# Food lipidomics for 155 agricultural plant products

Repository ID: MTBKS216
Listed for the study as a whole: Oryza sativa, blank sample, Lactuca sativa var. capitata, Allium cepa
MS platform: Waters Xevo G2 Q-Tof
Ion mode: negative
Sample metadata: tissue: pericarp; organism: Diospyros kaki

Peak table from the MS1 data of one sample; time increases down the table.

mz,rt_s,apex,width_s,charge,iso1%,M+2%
691.437,283,2.0e2,2,-,-,-
898.570,283,1.9e2,3,-,-,-
645.441,283,1.6e2,2,-,-,-
133.007,283,1.4e2,1,-,-,-
144.877,283,2.8e2,2,-,-,-
225.801,283,1.2e2,3,-,-,-
880.542,283,1.1e2,1,-,-,-
944.566,284,3.0e2,2,-,-,-
695.476,285,5.0e2,2,-,-,-
826.578,285,3.1e2,4,-,-,-
106.038,285,2.9e2,2,-,-,-
159.973,285,2.0e2,3,-,-,-
812.542,285,1.3e2,3,-,-,-
882.547,285,4.9e2,2,-,-,-
101.933,285,4.0e2,1,-,-,-
142.881,285,2.6e2,6,-,-,-
832.604,285,2.1e2,3,-,-,-
696.476,285,3.7e2,2,-,-,-
848.604,285,2.0e2,3,-,-,-
672.475,285,1.8e2,2,-,-,-
944.583,286,3.4e2,1,-,-,-
144.881,286,2.8e2,3,-,-,-
322.711,286,2.1e2,3,-,-,-
822.553,286,2.9e2,3,-,-,-
742.540,286,1.8e2,2,-,-,-
200.858,286,1.0e2,3,-,-,-
697.471,286,2.6e2,3,-,-,-
587.424,286,2.5e2,2,-,-,-
439.411,286,2.3e2,4,-,-,-
994.691,286,1.4e2,2,-,-,-
144.925,286,2.1e2,2,-,-,-
938.546,287,3.7e2,1,-,-,-
942.565,287,1.3e2,2,-,-,-
124.050,287,1.2e2,3,-,-,-
299.202,287,4.0e2,3,-,-,-
805.577,287,3.6e2,4,-,-,-
101.933,287,2.4e2,2,-,-,-
495.477,287,2.4e2,2,-,-,-
157.051,287,2.1e2,2,-,-,-
691.427,287,1.9e2,3,-,-,-
219.849,287,2.8e2,2,-,-,-
197.805,288,4.3e2,3,-,-,-
144.878,288,3.4e2,4,-,-,-
159.978,288,2.4e2,4,-,-,-
844.609,288,1.8e2,4,-,-,-
673.483,288,1.2e2,4,-,-,-
693.449,288,3.5e2,2,-,-,-
880.646,288,3.0e2,1,-,-,-
123.056,288,2.8e2,5,-,-,-
322.717,288,3.3e2,2,-,-,-
221.846,288,2.4e2,2,-,-,-
910.585,288,1.6e2,3,-,-,-
994.501,289,3.4e2,2,-,-,-
898.674,289,3.0e2,2,-,-,-
941.516,289,2.3e2,3,-,-,-
899.663,289,4.6e2,5,1,78,-
932.587,289,4.4e2,2,-,-,-
696.467,289,3.6e2,4,-,-,-
929.642,289,3.2e2,4,-,-,-
322.713,289,2.6e2,3,-,-,-
934.583,289,2.2e2,4,-,-,-
995.465,289,1.7e2,3,-,-,-
645.449,289,1.6e2,2,-,-,-
255.823,289,1.5e2,3,-,-,-
226.901,289,1.2e2,3,-,-,-
1584.200,290,2.9e2,2,-,-,-
573.423,290,1.4e2,3,-,-,-
842.575,290,5.2e2,3,-,-,-
180.836,290,3.9e2,2,-,-,-
996.492,290,3.0e2,4,-,-,-
828.574,290,2.8e2,4,-,-,-
930.622,290,2.6e2,2,-,-,-
875.669,290,1.3e2,2,-,-,-
571.406,291,2.7e2,1,-,-,-
890.673,291,1.9e2,3,-,-,-
134.893,291,1.2e2,4,-,-,-
914.609,291,2.0e2,2,-,-,-
842.593,291,2.0e2,2,-,-,-
973.647,291,1.8e2,4,-,-,-
916.555,291,1.8e2,2,-,-,-
116.928,291,1.4e2,3,-,-,-
320.715,291,2.7e2,3,-,-,-
142.880,291,2.0e2,1,-,-,-
879.647,292,3.6e2,2,-,-,-
826.563,292,3.4e2,3,-,-,-
148.051,292,3.1e2,2,-,-,-
805.581,292,3.0e2,1,-,-,-
817.575,292,2.0e2,3,-,-,-
101.936,292,1.8e2,4,-,-,-
820.562,292,1.3e2,4,-,-,-
1018.686,292,3.9e2,1,-,-,-
856.598,292,1.9e2,3,-,-,-
693.457,292,4.7e2,2,-,-,-
670.453,292,4.2e2,4,-,-,-
571.413,292,3.7e2,3,-,-,-
794.567,292,2.2e2,3,-,-,-
199.809,292,2.4e2,2,-,-,-
745.563,292,2.4e2,1,-,-,-
219.845,292,2.4e2,6,-,-,-
804.570,293,3.2e2,1,-,-,-
1017.677,293,2.5e2,4,-,-,-
199.804,293,2.4e2,3,-,-,-
255.829,293,2.1e2,1,-,-,-
696.486,293,3.7e2,2,-,-,-
159.981,293,1.6e2,2,-,-,-
200.857,293,1.4e2,2,-,-,-
144.883,293,3.8e2,1,-,-,-
116.925,293,3.0e2,2,-,-,-
856.610,293,1.9e2,2,-,-,-
780.447,293,1.3e2,3,-,-,-
744.563,293,3.8e2,3,-,-,-
828.580,293,3.6e2,3,-,-,-
826.568,293,2.3e2,1,-,-,-
146.967,294,2.6e2,1,-,-,-
101.934,294,2.5e2,4,-,-,-
257.816,294,1.8e2,3,-,-,-
299.200,294,4.5e2,3,-,-,-
107.025,294,1.8e2,2,-,-,-
324.711,294,1.5e2,3,-,-,-
697.482,294,4.9e2,1,-,-,-
696.465,295,3.4e2,2,-,-,-
134.896,295,2.1e2,3,-,-,-
221.844,295,3.5e2,2,-,-,-
219.851,295,2.9e2,2,-,-,-
842.575,295,2.6e2,3,-,-,-
645.450,295,1.6e2,2,-,-,-
197.806,295,4.7e2,3,-,-,-
142.885,296,1.1e2,3,-,-,-
122.035,296,1.0e2,2,-,-,-
466.430,296,1.5e2,3,-,-,-
694.465,296,1.4e2,3,-,-,-
162.841,296,1.1e2,6,-,-,-
465.433,296,3.7e2,3,-,-,-
770.575,297,2.5e2,3,-,-,-
710.592,297,2.1e2,3,-,-,-
832.604,297,4.8e2,6,-,-,-
833.621,297,4.1e2,2,-,-,-
159.972,297,2.5e2,2,-,-,-
199.804,297,2.3e2,4,-,-,-
856.624,297,1.6e2,3,-,-,-
692.434,298,1.1e2,4,-,-,-
221.847,298,3.2e2,3,-,-,-
609.437,298,2.7e2,4,-,-,-
705.402,298,1.7e2,4,-,-,-
116.928,299,2.1e2,3,-,-,-
123.057,299,1.3e2,5,-,-,-
227.806,299,1.3e2,4,-,-,-
608.416,299,3.6e2,2,-,-,-
697.490,300,5.2e2,5,-,-,-
767.557,300,4.6e2,2,-,-,-
195.813,300,4.5e2,5,-,-,-
144.882,300,3.7e2,6,-,-,-
673.472,300,2.0e2,2,-,-,-
996.708,300,1.8e2,3,1,100,-
177.905,300,1.2e2,3,-,-,-
693.448,300,3.0e2,5,-,-,-
144.924,300,2.3e2,2,-,-,-
744.565,300,2.0e2,2,-,-,-
696.483,301,3.1e2,5,-,-,-
854.601,301,2.8e2,3,-,-,-
843.590,301,3.7e2,3,-,-,-
121.041,301,2.3e2,2,-,-,-
767.567,301,1.6e2,2,-,-,-
160.841,302,1.5e2,3,-,-,-
136.893,302,1.5e2,2,-,-,-
867.634,302,3.9e2,3,-,-,-
134.895,302,2.0e2,2,-,-,-
943.662,302,1.7e2,3,-,-,-
160.976,302,1.1e2,2,-,-,-
106.039,302,1.6e2,3,-,-,-
972.545,302,1.1e2,3,-,-,-
829.585,302,3.1e2,2,-,-,-
916.682,302,2.4e2,3,-,-,-
255.822,302,2.4e2,3,-,-,-
1008.499,302,2.3e2,2,-,-,-
221.845,302,1.6e2,2,-,-,-
134.037,302,1.5e2,4,-,-,-
199.800,303,3.5e2,2,-,-,-
320.718,303,2.5e2,3,-,-,-
991.656,303,1.8e2,4,-,-,-
196.884,303,1.6e2,4,-,-,-
430.636,303,1.3e2,3,-,-,-
133.014,303,1.3e2,3,-,-,-
912.677,303,1.2e2,4,-,-,-
322.713,303,5.0e2,2,-,-,-
1006.538,303,3.9e2,4,-,-,-
1043.687,303,4.7e2,3,-,-,-
195.811,303,4.0e2,2,-,-,-
123.055,303,3.4e2,1,-,-,-
367.361,303,3.1e2,2,-,-,-
918.661,303,1.6e2,2,-,-,-
573.413,303,1.4e2,1,-,-,-
942.656,303,4.4e2,2,-,-,-
913.682,303,3.4e2,4,-,-,-
146.964,303,2.4e2,2,-,-,-
771.586,303,2.3e2,2,-,-,-
137.034,303,1.2e2,3,-,-,-
699.492,304,2.7e2,3,-,-,-
868.639,304,2.3e2,5,-,-,-
134.891,304,1.7e2,2,-,-,-
